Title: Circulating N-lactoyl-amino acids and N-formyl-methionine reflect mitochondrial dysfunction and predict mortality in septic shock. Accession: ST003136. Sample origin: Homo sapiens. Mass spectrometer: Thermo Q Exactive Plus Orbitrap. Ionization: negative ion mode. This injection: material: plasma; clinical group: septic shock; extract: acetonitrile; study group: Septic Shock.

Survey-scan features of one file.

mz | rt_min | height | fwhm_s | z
75.009 | 3.61 | 1.9e6 | 7 | -
263.628 | 3.63 | 1.1e7 | 5 | 2
528.264 | 3.63 | 7.0e6 | 5 | 1
103.040 | 3.65 | 2.9e6 | 9 | -
139.985 | 3.65 | 1.6e6 | 11 | 1
263.104 | 3.67 | 3.3e7 | 6 | 1
145.062 | 3.67 | 1.3e6 | 6 | -
102.020 | 3.69 | 3.1e6 | 10 | 1
106.059 | 3.69 | 2.7e6 | 4 | -
116.035 | 3.69 | 1.1e6 | 11 | 1
311.071 | 3.71 | 7.9e6 | 6 | -
182.028 | 3.71 | 5.6e6 | 5 | 1
357.083 | 3.71 | 4.8e6 | 6 | 1
449.113 | 3.71 | 3.1e6 | 5 | 1
75.009 | 3.71 | 3.0e6 | 11 | 1
327.072 | 3.71 | 2.0e6 | 6 | 1
224.053 | 3.71 | 2.0e6 | 4 | 2
166.018 | 3.71 | 1.1e6 | 6 | -
336.160 | 3.71 | 1.1e6 | 6 | 2
147.066 | 3.71 | 1.1e6 | 5 | -
124.991 | 3.73 | 1.6e7 | 5 | 1
218.092 | 3.73 | 7.7e6 | 4 | 1
215.073 | 3.73 | 7.4e6 | 4 | 1
89.025 | 3.73 | 6.2e6 | 17 | 1
151.026 | 3.73 | 4.6e6 | 8 | 1
92.035 | 3.73 | 4.4e6 | 17 | -
159.030 | 3.73 | 4.4e6 | 5 | 1
101.025 | 3.73 | 3.7e6 | 5 | -
221.111 | 3.73 | 2.1e6 | 5 | -
104.044 | 3.73 | 2.1e6 | 5 | 1
300.040 | 3.73 | 2.0e6 | 7 | -
217.096 | 3.73 | 1.8e6 | 4 | -
255.233 | 3.73 | 1.8e6 | 19 | 1
214.077 | 3.73 | 1.7e6 | 4 | -
107.062 | 3.73 | 1.2e6 | 5 | -
73.030 | 3.73 | 1.2e6 | 12 | -
85.005 | 3.73 | 1.2e6 | 53 | -
92.928 | 3.75 | 6.9e6 | 11 | -
464.302 | 3.77 | 7.0e7 | 6 | 1
194.046 | 3.77 | 2.3e7 | 5 | 1
500.279 | 3.77 | 5.3e6 | 6 | 1
262.014 | 3.77 | 5.2e6 | 5 | 2
100.004 | 3.77 | 1.2e6 | 5 | -
230.997 | 3.77 | 1.1e6 | 5 | -
237.077 | 3.79 | 5.2e6 | 6 | 1
312.073 | 3.79 | 1.7e6 | 6 | 1
225.024 | 3.81 | 2.9e6 | 8 | -
134.895 | 3.83 | 5.8e6 | 10 | -
136.892 | 3.83 | 1.9e6 | 9 | -
262.039 | 3.83 | 1.7e6 | 6 | 1
101.061 | 3.83 | 1.2e6 | 83 | -
92.928 | 3.85 | 1.1e7 | 6 | -
94.925 | 3.85 | 7.7e6 | 11 | -
162.842 | 3.85 | 3.6e6 | 10 | -
164.840 | 3.85 | 3.6e6 | 10 | -
166.835 | 3.85 | 1.6e6 | 9 | -
96.922 | 3.85 | 1.4e6 | 11 | -
456.134 | 3.85 | 1.2e6 | 5 | 1
96.970 | 3.85 | 1.0e6 | 19 | -
246.992 | 3.87 | 4.6e6 | 6 | 1
92.928 | 3.89 | 6.9e6 | 6 | -
117.056 | 3.91 | 2.3e6 | 6 | -
129.019 | 3.93 | 1.1e6 | 8 | -
300.040 | 4.00 | 1.6e6 | 5 | -
141.017 | 4.02 | 5.3e6 | 17 | 1
155.010 | 4.04 | 1.1e6 | 5 | 1
83.025 | 4.04 | 1.1e6 | 38 | 1
111.020 | 4.04 | 1.1e6 | 5 | -
90.028 | 4.04 | 1.0e6 | 5 | -
203.083 | 4.06 | 1.1e7 | 6 | 1
349.017 | 4.06 | 1.3e6 | 6 | -
89.025 | 4.10 | 7.9e8 | 8 | 1
92.035 | 4.10 | 4.6e8 | 6 | 1
199.038 | 4.10 | 9.4e6 | 7 | 1
264.089 | 4.10 | 2.9e6 | 6 | 1
357.067 | 4.10 | 2.2e6 | 6 | 1
215.033 | 4.10 | 1.8e6 | 7 | -
260.082 | 4.10 | 1.7e6 | 6 | 1
343.067 | 4.10 | 1.7e6 | 6 | 1
288.986 | 4.10 | 1.4e6 | 7 | -
360.077 | 4.10 | 1.3e6 | 6 | -
263.092 | 4.10 | 1.1e6 | 6 | -
92.035 | 4.12 | 5.0e8 | 8 | 1
164.072 | 4.12 | 8.7e7 | 7 | 1
190.052 | 4.12 | 4.9e7 | 7 | 1
187.042 | 4.12 | 4.4e7 | 7 | 1
90.028 | 4.12 | 2.8e7 | 7 | -
193.062 | 4.12 | 1.2e7 | 7 | -
189.056 | 4.12 | 1.1e7 | 7 | 1
186.046 | 4.12 | 1.1e7 | 7 | 1
223.082 | 4.12 | 8.7e6 | 7 | 1
261.079 | 4.12 | 5.5e6 | 6 | 1
192.066 | 4.12 | 3.2e6 | 7 | -
87.009 | 4.12 | 2.8e6 | 7 | -
179.056 | 4.12 | 2.5e6 | 6 | 1
182.066 | 4.12 | 2.5e6 | 6 | -
163.061 | 4.12 | 2.4e6 | 7 | -
204.048 | 4.12 | 1.9e6 | 7 | 1
147.045 | 4.12 | 1.7e6 | 6 | 1
221.012 | 4.12 | 1.6e6 | 6 | -
253.093 | 4.12 | 1.6e6 | 6 | 1
224.022 | 4.12 | 1.5e6 | 6 | -
115.020 | 4.12 | 1.3e6 | 7 | -
515.271 | 4.14 | 5.8e6 | 6 | 1
89.028 | 4.14 | 4.7e6 | 6 | 1
207.077 | 4.14 | 3.3e6 | 7 | 1
559.297 | 4.14 | 2.4e6 | 5 | 1
105.047 | 4.16 | 2.6e7 | 6 | 1
471.244 | 4.16 | 9.7e6 | 6 | 1
203.064 | 4.16 | 2.7e6 | 5 | -
206.074 | 4.16 | 1.4e6 | 5 | -
627.375 | 4.16 | 1.3e6 | 6 | 1
270.110 | 4.16 | 1.2e6 | 5 | 1
427.218 | 4.19 | 1.2e7 | 6 | 1
383.193 | 4.21 | 2.6e7 | 5 | 1
287.058 | 4.21 | 2.0e6 | 5 | -
290.068 | 4.21 | 1.1e6 | 5 | -
130.087 | 4.23 | 8.5e7 | 7 | 1
189.040 | 4.23 | 2.5e7 | 5 | 1
339.166 | 4.23 | 2.4e7 | 5 | 1
131.091 | 4.23 | 5.6e6 | 7 | 1
201.058 | 4.23 | 4.1e6 | 6 | 1
204.068 | 4.23 | 2.1e6 | 6 | 1
200.061 | 4.23 | 1.1e6 | 6 | -
103.040 | 4.25 | 1.9e7 | 6 | -
295.140 | 4.25 | 1.6e7 | 6 | 1
130.051 | 4.27 | 8.4e6 | 6 | 1
88.041 | 4.27 | 2.0e6 | 6 | -
135.068 | 4.27 | 1.9e6 | 5 | -
269.055 | 4.27 | 1.3e6 | 7 | 1
92.035 | 4.31 | 4.1e7 | 7 | -
243.062 | 4.31 | 2.0e7 | 7 | 1
201.088 | 4.31 | 1.3e6 | 5 | -
251.114 | 4.33 | 1.0e7 | 6 | 1
218.103 | 4.35 | 6.0e6 | 6 | 1
183.016 | 4.37 | 1.1e7 | 8 | 1
146.046 | 4.37 | 1.3e6 | 6 | -
207.087 | 4.39 | 3.8e6 | 6 | 1
149.045 | 4.39 | 1.5e6 | 8 | 1
130.087 | 4.43 | 4.9e7 | 6 | 1
128.072 | 4.45 | 2.8e6 | 6 | 1
160.062 | 4.49 | 7.2e6 | 5 | 1
141.017 | 4.49 | 6.9e6 | 44 | -
256.060 | 4.51 | 5.9e6 | 8 | 1
151.061 | 4.51 | 4.2e6 | 7 | 1
144.067 | 4.51 | 1.6e6 | 6 | 1
187.038 | 4.51 | 1.1e6 | 6 | 1
116.035 | 4.53 | 3.0e6 | 6 | 1
130.051 | 4.53 | 1.4e6 | 6 | 1
148.044 | 4.55 | 1.2e7 | 5 | 1
75.009 | 4.55 | 5.3e6 | 5 | 1
142.051 | 4.55 | 3.7e6 | 7 | 1
77.021 | 4.55 | 1.0e6 | 6 | -
119.035 | 4.57 | 2.0e7 | 5 | 1
126.020 | 4.57 | 1.7e6 | 4 | 1
144.030 | 4.59 | 2.7e6 | 6 | 1
129.019 | 4.59 | 1.3e6 | 7 | 1
147.030 | 4.59 | 1.2e6 | 6 | 1
283.166 | 4.61 | 5.1e6 | 6 | 1
171.041 | 4.61 | 1.7e6 | 8 | 1
255.088 | 4.61 | 1.1e6 | 5 | 1
382.145 | 4.65 | 1.4e7 | 7 | 1
311.144 | 4.65 | 3.4e6 | 7 | 1
267.117 | 4.65 | 2.4e6 | 7 | 1
176.093 | 4.65 | 1.7e6 | 6 | 1
338.155 | 4.65 | 1.2e6 | 7 | 1
103.004 | 4.65 | 1.0e6 | 29 | 1
222.135 | 4.75 | 1.3e6 | 8 | 1
171.041 | 4.75 | 1.3e6 | 6 | -
180.067 | 4.77 | 3.2e7 | 6 | 1
356.099 | 4.77 | 1.4e6 | 6 | 1
182.032 | 4.79 | 9.8e7 | 8 | 1
139.026 | 4.79 | 1.2e7 | 7 | 1
96.021 | 4.79 | 2.2e6 | 8 | 1
183.029 | 4.79 | 1.8e6 | 7 | 1
360.130 | 4.79 | 1.6e6 | 5 | 1
387.053 | 4.79 | 1.1e6 | 7 | 1
165.005 | 4.81 | 5.8e6 | 8 | 1
217.083 | 4.81 | 1.2e6 | 7 | 1
509.127 | 4.83 | 1.1e6 | 5 | -
326.088 | 4.85 | 2.6e7 | 5 | 1
199.969 | 4.85 | 1.5e7 | 5 | 1
653.184 | 4.85 | 2.6e6 | 5 | 1
514.137 | 4.85 | 1.6e6 | 5 | 1
506.151 | 4.85 | 1.1e6 | 5 | 1
116.072 | 4.86 | 8.5e7 | 6 | 1
451.103 | 4.86 | 5.1e6 | 5 | 1
473.085 | 4.86 | 1.0e6 | 5 | 1
128.035 | 4.88 | 5.2e7 | 6 | 1
146.046 | 4.88 | 1.6e7 | 6 | 1
308.099 | 4.90 | 4.2e6 | 7 | -
271.004 | 4.90 | 3.7e6 | 7 | 1
249.022 | 4.90 | 3.5e6 | 5 | 1
79.957 | 4.90 | 1.3e6 | 7 | -
255.087 | 4.94 | 1.0e6 | 6 | 1
293.069 | 4.96 | 1.8e6 | 5 | 1
105.019 | 4.98 | 1.9e7 | 8 | 1
589.271 | 5.00 | 4.2e6 | 9 | 1
128.072 | 5.00 | 4.2e6 | 4 | 1
160.061 | 5.00 | 1.1e6 | 6 | -
114.056 | 5.02 | 5.8e7 | 6 | 1
105.019 | 5.02 | 2.0e7 | 8 | 1
180.034 | 5.02 | 1.1e7 | 9 | 1
360.097 | 5.02 | 5.0e6 | 8 | 1
74.024 | 5.02 | 4.2e6 | 3 | -
366.117 | 5.02 | 2.6e6 | 6 | -
285.083 | 5.02 | 1.6e6 | 9 | 1
103.004 | 5.02 | 1.2e6 | 28 | -
124.007 | 5.04 | 1.0e8 | 8 | 1
89.025 | 5.04 | 3.7e7 | 5 | -
294.120 | 5.04 | 2.0e7 | 6 | 1
71.014 | 5.04 | 1.5e7 | 3 | -
300.139 | 5.04 | 1.2e7 | 6 | 1
545.245 | 5.04 | 7.0e6 | 5 | 1
87.009 | 5.04 | 6.5e6 | 5 | -
304.071 | 5.04 | 4.9e6 | 7 | 1
203.067 | 5.04 | 3.5e6 | 5 | 1
175.072 | 5.04 | 3.2e6 | 6 | -
310.091 | 5.04 | 3.1e6 | 6 | -
314.119 | 5.04 | 2.4e6 | 7 | 1
196.059 | 5.04 | 2.0e6 | 6 | -
79.957 | 5.04 | 1.9e6 | 7 | -
160.025 | 5.04 | 1.5e6 | 16 | -
308.135 | 5.04 | 1.4e6 | 5 | -
287.052 | 5.04 | 1.4e6 | 5 | -
242.052 | 5.04 | 1.3e6 | 19 | 1
177.040 | 5.04 | 1.3e6 | 17 | -
187.072 | 5.04 | 1.2e6 | 5 | -
132.067 | 5.04 | 1.1e6 | 5 | -
291.103 | 5.04 | 1.1e6 | 8 | -
215.033 | 5.06 | 5.5e7 | 17 | 1
221.053 | 5.06 | 3.4e7 | 17 | -
101.025 | 5.06 | 2.3e7 | 3 | -
223.050 | 5.06 | 1.1e7 | 17 | -
95.014 | 5.06 | 4.8e6 | 10 | -
136.052 | 5.06 | 3.8e6 | 5 | -
220.049 | 5.06 | 2.2e6 | 17 | -
360.131 | 5.06 | 2.2e6 | 8 | 1
184.098 | 5.06 | 1.8e6 | 9 | 1
366.151 | 5.06 | 1.2e6 | 7 | 1
144.038 | 5.06 | 1.1e6 | 3 | -
131.044 | 5.06 | 1.0e6 | 5 | -
351.141 | 5.06 | 1.0e6 | 7 | -
149.055 | 5.08 | 1.1e7 | 7 | -
181.072 | 5.08 | 8.9e6 | 7 | 1
401.697 | 5.08 | 4.1e6 | 6 | 2
501.219 | 5.08 | 3.5e6 | 5 | 1
311.666 | 5.08 | 3.3e6 | 6 | 2
404.708 | 5.08 | 2.1e6 | 6 | 2
494.739 | 5.08 | 1.7e6 | 5 | 2
491.729 | 5.08 | 1.4e6 | 6 | 2
394.135 | 5.08 | 1.3e6 | 10 | 1
119.035 | 5.10 | 3.8e7 | 12 | 1
71.014 | 5.10 | 2.6e7 | 5 | -
105.038 | 5.10 | 1.5e7 | 7 | -
132.030 | 5.10 | 1.5e7 | 5 | 1
237.091 | 5.10 | 5.2e6 | 6 | 1
299.098 | 5.10 | 4.8e6 | 5 | 1
90.019 | 5.10 | 4.1e6 | 7 | -
305.118 | 5.10 | 3.0e6 | 5 | -
101.025 | 5.12 | 3.1e7 | 5 | -
216.099 | 5.12 | 3.1e6 | 5 | -
114.020 | 5.12 | 1.8e6 | 7 | -
196.073 | 5.12 | 1.4e6 | 6 | -
92.035 | 5.14 | 4.7e7 | 8 | -
149.045 | 5.14 | 2.4e7 | 9 | 1
311.110 | 5.14 | 8.5e6 | 5 | 1
131.046 | 5.14 | 6.1e6 | 5 | 1
317.130 | 5.14 | 5.1e6 | 5 | 1
89.043 | 5.14 | 4.4e6 | 10 | -
88.041 | 5.14 | 3.8e6 | 5 | -
155.046 | 5.14 | 2.1e6 | 12 | 1
75.009 | 5.14 | 1.8e6 | 6 | -
457.193 | 5.14 | 1.7e6 | 5 | -
75.000 | 5.14 | 1.4e6 | 8 | -
135.030 | 5.16 | 1.1e8 | 14 | 1
71.014 | 5.16 | 4.0e7 | 7 | 1
74.024 | 5.16 | 3.1e7 | 9 | -
373.125 | 5.16 | 1.1e7 | 17 | 1
95.014 | 5.16 | 3.9e6 | 9 | 1
173.057 | 5.16 | 3.8e6 | 15 | 1
372.130 | 5.16 | 2.7e6 | 17 | -
310.097 | 5.16 | 2.0e6 | 5 | 1
117.038 | 5.16 | 1.8e6 | 12 | -
163.061 | 5.16 | 1.6e6 | 6 | -
315.093 | 5.16 | 1.4e6 | 16 | 1
316.117 | 5.16 | 1.2e6 | 6 | -
179.056 | 5.18 | 1.7e8 | 12 | 1
185.076 | 5.18 | 1.0e8 | 12 | 1
89.025 | 5.18 | 8.1e7 | 13 | 1
113.024 | 5.18 | 5.9e7 | 12 | 1
161.045 | 5.18 | 4.1e7 | 12 | 1
101.025 | 5.18 | 4.1e7 | 5 | 1
118.041 | 5.18 | 3.5e7 | 12 | -
143.035 | 5.18 | 2.7e7 | 12 | 1
167.066 | 5.18 | 2.6e7 | 12 | -
105.038 | 5.18 | 2.4e7 | 6 | -
239.077 | 5.18 | 2.4e7 | 12 | 1
123.048 | 5.18 | 2.1e7 | 12 | -
149.055 | 5.18 | 1.6e7 | 6 | -
245.097 | 5.18 | 1.5e7 | 12 | 1
131.035 | 5.18 | 1.1e7 | 12 | 1
87.009 | 5.18 | 1.0e7 | 9 | 1
365.139 | 5.18 | 9.5e6 | 12 | 1
85.030 | 5.18 | 8.0e6 | 12 | 1
359.120 | 5.18 | 7.7e6 | 12 | 1
222.062 | 5.18 | 7.0e6 | 13 | 1
184.073 | 5.18 | 6.6e6 | 12 | -
136.052 | 5.18 | 6.4e6 | 9 | -
90.019 | 5.18 | 6.3e6 | 6 | -
228.082 | 5.18 | 4.7e6 | 13 | -
154.062 | 5.18 | 4.1e6 | 12 | -
379.146 | 5.18 | 3.1e6 | 17 | -
371.160 | 5.18 | 3.0e6 | 12 | -
100.031 | 5.18 | 2.9e6 | 12 | -
221.066 | 5.18 | 2.5e6 | 10 | 1
245.078 | 5.18 | 2.5e6 | 5 | 1
125.024 | 5.18 | 2.5e6 | 10 | 1
83.014 | 5.18 | 2.1e6 | 12 | -
227.087 | 5.18 | 1.5e6 | 10 | -
166.062 | 5.18 | 1.5e6 | 12 | -
73.030 | 5.18 | 1.4e6 | 16 | -
183.069 | 5.18 | 1.4e6 | 10 | -
439.161 | 5.18 | 1.3e6 | 3 | -
148.052 | 5.18 | 1.1e6 | 12 | -
72.993 | 5.21 | 3.1e6 | 15 | 1
233.078 | 5.21 | 2.2e6 | 5 | -
256.991 | 5.21 | 1.5e6 | 4 | -
130.051 | 5.21 | 1.2e6 | 6 | -
141.017 | 5.23 | 1.0e7 | 35 | -
367.105 | 5.23 | 9.6e6 | 17 | 1
102.056 | 5.23 | 3.1e6 | 6 | -
366.109 | 5.23 | 2.7e6 | 15 | -
319.067 | 5.25 | 1.6e6 | 6 | 1
342.119 | 5.25 | 1.1e6 | 8 | 1
278.124 | 5.27 | 4.1e6 | 5 | 1
284.145 | 5.27 | 2.6e6 | 5 | -
136.033 | 5.27 | 2.2e6 | 8 | -
267.110 | 5.27 | 1.4e6 | 5 | -
145.014 | 5.27 | 1.1e6 | 6 | -
167.021 | 5.29 | 1.4e8 | 5 | 1
182.032 | 5.29 | 2.1e7 | 5 | 1
335.050 | 5.29 | 1.6e7 | 5 | -
357.031 | 5.29 | 3.3e6 | 5 | -
315.042 | 5.29 | 2.6e6 | 6 | 1
573.276 | 5.29 | 2.5e6 | 5 | 1
139.026 | 5.29 | 2.4e6 | 5 | -
323.079 | 5.29 | 2.1e6 | 6 | -
168.018 | 5.29 | 1.9e6 | 5 | -
249.024 | 5.29 | 1.9e6 | 5 | -
166.013 | 5.29 | 1.8e6 | 5 | -
116.929 | 5.29 | 1.7e6 | 6 | -
347.084 | 5.29 | 1.4e6 | 5 | -
183.016 | 5.29 | 1.3e6 | 5 | -
329.099 | 5.29 | 1.1e6 | 6 | -
165.005 | 5.29 | 1.0e6 | 5 | -
529.250 | 5.31 | 4.2e6 | 6 | 1
144.030 | 5.31 | 2.3e6 | 6 | -
165.040 | 5.33 | 1.1e7 | 6 | 1
485.224 | 5.35 | 5.4e6 | 5 | 1
441.198 | 5.39 | 2.7e6 | 5 | -
92.035 | 5.41 | 4.7e6 | 6 | -
119.035 | 5.41 | 2.1e6 | 7 | -
83.025 | 5.41 | 1.9e6 | 17 | 1
158.989 | 5.43 | 2.4e7 | 5 | -
142.975 | 5.43 | 2.2e6 | 5 | -
156.984 | 5.45 | 3.0e6 | 7 | -
139.976 | 5.47 | 6.6e6 | 6 | 1
92.035 | 5.47 | 2.8e6 | 6 | -
156.991 | 5.49 | 3.9e8 | 9 | 1
352.945 | 5.49 | 3.6e7 | 9 | 1
91.051 | 5.49 | 2.4e7 | 5 | -
254.968 | 5.49 | 2.0e7 | 12 | 1
450.922 | 5.49 | 1.6e7 | 8 | 1
88.041 | 5.49 | 9.1e6 | 3 | 1
548.899 | 5.49 | 5.6e6 | 7 | 1
310.934 | 5.49 | 5.4e6 | 13 | 1
408.911 | 5.49 | 3.8e6 | 12 | 1
108.013 | 5.49 | 2.5e6 | 5 | -
205.989 | 5.49 | 2.2e6 | 5 | -
646.876 | 5.49 | 1.9e6 | 6 | 1
137.996 | 5.49 | 1.7e6 | 9 | 1
506.888 | 5.49 | 1.6e6 | 12 | 1
212.957 | 5.49 | 1.3e6 | 15 | 1
353.145 | 5.49 | 1.1e6 | 5 | -
130.051 | 5.51 | 1.0e7 | 6 | 1
228.028 | 5.51 | 4.5e6 | 5 | 1
91.051 | 5.53 | 9.4e7 | 6 | -
189.027 | 5.53 | 6.5e7 | 6 | 1
88.041 | 5.53 | 3.9e7 | 6 | 1
186.017 | 5.53 | 2.7e7 | 6 | 1
221.064 | 5.53 | 2.4e7 | 5 | -
218.054 | 5.53 | 2.0e7 | 5 | 1
384.982 | 5.53 | 5.7e6 | 6 | 1
215.044 | 5.53 | 4.2e6 | 5 | 1
287.005 | 5.53 | 3.2e6 | 6 | 1
482.959 | 5.53 | 3.0e6 | 6 | 1
156.985 | 5.53 | 2.8e6 | 12 | -
381.972 | 5.53 | 2.6e6 | 6 | 1
156.996 | 5.53 | 2.0e6 | 13 | -
